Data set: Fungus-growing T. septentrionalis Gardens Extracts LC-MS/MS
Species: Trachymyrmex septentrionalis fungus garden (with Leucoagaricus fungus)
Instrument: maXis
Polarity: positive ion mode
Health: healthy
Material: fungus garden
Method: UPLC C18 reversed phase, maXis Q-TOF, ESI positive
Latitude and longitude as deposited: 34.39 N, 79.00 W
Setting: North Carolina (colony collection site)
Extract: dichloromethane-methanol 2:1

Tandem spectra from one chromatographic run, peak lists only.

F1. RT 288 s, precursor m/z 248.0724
strong (>30%): 202.0652
medium (5-30%): 175.0413 230.0696 203.0773 173.0312 166.0800 124.0865 194.0645 176.0540 163.0292

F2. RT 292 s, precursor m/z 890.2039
strong (>30%): 269.1684
medium (5-30%): 644.0234 418.9838 643.9958 470.0522 507.7404 705.9505 785.8907 290.1959 180.0481

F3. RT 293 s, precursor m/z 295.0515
strong (>30%): 177.9919 196.0017 152.0130 144.0386 171.1310
medium (5-30%): 153.0168 163.0208 145.0428 150.0034 132.0873

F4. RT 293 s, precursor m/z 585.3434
strong (>30%): 216.1198
medium (5-30%): 124.1212 123.1182 371.2233 133.0847 159.0637 242.1392 324.2189 202.1103 218.0979

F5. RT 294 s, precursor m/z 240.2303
strong (>30%): 240.2290
medium (5-30%): 178.1189 107.0810 122.0890 209.0611 230.1041 220.0717 179.9867

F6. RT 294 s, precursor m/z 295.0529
strong (>30%): 177.9917 196.0113 152.0202
medium (5-30%): 171.1320 144.0470 225.1154 151.9861 119.0841 237.8636 144.0193

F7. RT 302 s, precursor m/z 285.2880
strong (>30%): 254.2481 240.2348
medium (5-30%): 255.2505 241.2412 214.2184 115.0487 285.2872 145.0741 133.0727 185.0293

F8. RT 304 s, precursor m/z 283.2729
strong (>30%): 254.2452
medium (5-30%): 240.2304 255.2478 241.2357 109.1044 214.2148 183.1749
weak (<5%): 116.1102 256.2479 97.0992

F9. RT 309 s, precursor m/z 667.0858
strong (>30%): 622.0280
medium (5-30%): 540.0079 623.0377
weak (<5%): 409.1565 557.9994 102.0603 177.1085 391.9610 541.2863 199.0943

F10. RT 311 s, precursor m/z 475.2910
strong (>30%): 129.0475 101.0553 111.0419 229.1477
medium (5-30%): 417.0248 327.0794 158.0602 452.0824 203.0114 139.0393

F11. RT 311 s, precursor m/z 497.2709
strong (>30%): 497.2738
medium (5-30%): 333.1134 300.0899 258.1044 122.0502 181.9865 364.1894 469.1946 495.3272 194.9967

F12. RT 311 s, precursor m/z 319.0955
strong (>30%): 148.0168 182.0074 210.0023 149.0232
medium (5-30%): 218.0610 291.0916 166.0332 273.0331 150.0425 176.0574

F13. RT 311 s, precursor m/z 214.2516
strong (>30%): 204.0570 104.9980 105.0662 150.1263 187.0367 139.0579 99.9796 169.1006

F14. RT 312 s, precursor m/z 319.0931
strong (>30%): 148.0200
medium (5-30%): 182.0082 149.0208 191.9753 209.9979 184.0013 192.0085 213.0441 136.0301 264.9785

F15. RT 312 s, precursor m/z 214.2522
strong (>30%): 214.2504
medium (5-30%): 153.9797 166.0502

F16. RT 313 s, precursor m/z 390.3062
strong (>30%): 291.1980 209.1248 292.2035 209.1084
medium (5-30%): 214.9988 164.1009 152.1048 98.0942 130.0423 127.0355

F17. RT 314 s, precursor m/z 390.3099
strong (>30%): 291.2035 209.1310 164.1047
medium (5-30%): 127.0441 292.2094 192.1017 192.0849 211.0995 248.9696 330.0514

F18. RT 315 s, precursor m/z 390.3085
strong (>30%): 291.2034
medium (5-30%): 292.2112 209.1235 192.0948 152.0944 270.9477 164.1036 166.1187 128.0480 119.0499

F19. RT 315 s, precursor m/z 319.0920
strong (>30%): 219.1808 182.0134
medium (5-30%): 163.1171 220.1650 148.0179 272.0913 105.0671 154.1006 220.1925 149.1343

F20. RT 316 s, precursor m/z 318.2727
strong (>30%): 219.1704
medium (5-30%): 220.1825 148.0365 148.0276 159.1241 224.1548 204.1352 257.2650 124.0888 151.1037

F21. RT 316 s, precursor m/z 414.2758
strong (>30%): 159.0826 315.1699 237.1281
medium (5-30%): 237.1046 316.1795 160.0855 135.0809 186.8462 162.0529 135.1117

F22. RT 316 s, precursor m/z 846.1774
strong (>30%): 644.0008
medium (5-30%): 251.2027 350.8626 479.1030 644.9936 398.8910 315.8365 553.0775 729.4272 540.9996

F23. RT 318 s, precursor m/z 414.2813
strong (>30%): 159.0776 315.1812 237.1298
medium (5-30%): 316.1883 160.0840 289.2213 284.2688 108.0774 322.8382 141.8262

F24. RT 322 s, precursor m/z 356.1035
strong (>30%): 310.0892 282.0967
medium (5-30%): 311.0900 283.1019 356.0997 328.0934 338.0815
weak (<5%): 211.0434 183.0580 113.0724

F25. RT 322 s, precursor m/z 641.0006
strong (>30%): 602.0259
medium (5-30%): 640.9924 146.0961 162.9163 299.9849 349.1747 346.0503 412.2136 311.1244 157.0629

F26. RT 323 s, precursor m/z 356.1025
strong (>30%): 310.0908
medium (5-30%): 282.0975 311.0928 310.0482 284.0754 155.0578 167.0583 310.1630 283.1033 285.0917

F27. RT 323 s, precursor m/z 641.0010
strong (>30%): 602.0292 180.1331 366.0335
medium (5-30%): 582.0379 221.1285 263.1830 477.1591 513.2902 334.1643 527.9354

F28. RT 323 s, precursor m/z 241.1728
strong (>30%): 159.0948 241.1765
medium (5-30%): 100.1095 160.9875 230.1136 169.0534 109.0962 208.0701 205.1113 179.1263

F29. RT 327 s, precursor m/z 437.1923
strong (>30%): 437.1961
medium (5-30%): 129.0940 191.0589 382.0245 353.1954 397.0604 404.3091 210.2196 419.3121 199.1080

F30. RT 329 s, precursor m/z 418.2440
strong (>30%): 173.0817 155.0722 401.2154 111.0463
medium (5-30%): 255.1558 256.1549 402.2235 273.1684 158.9969 123.1252
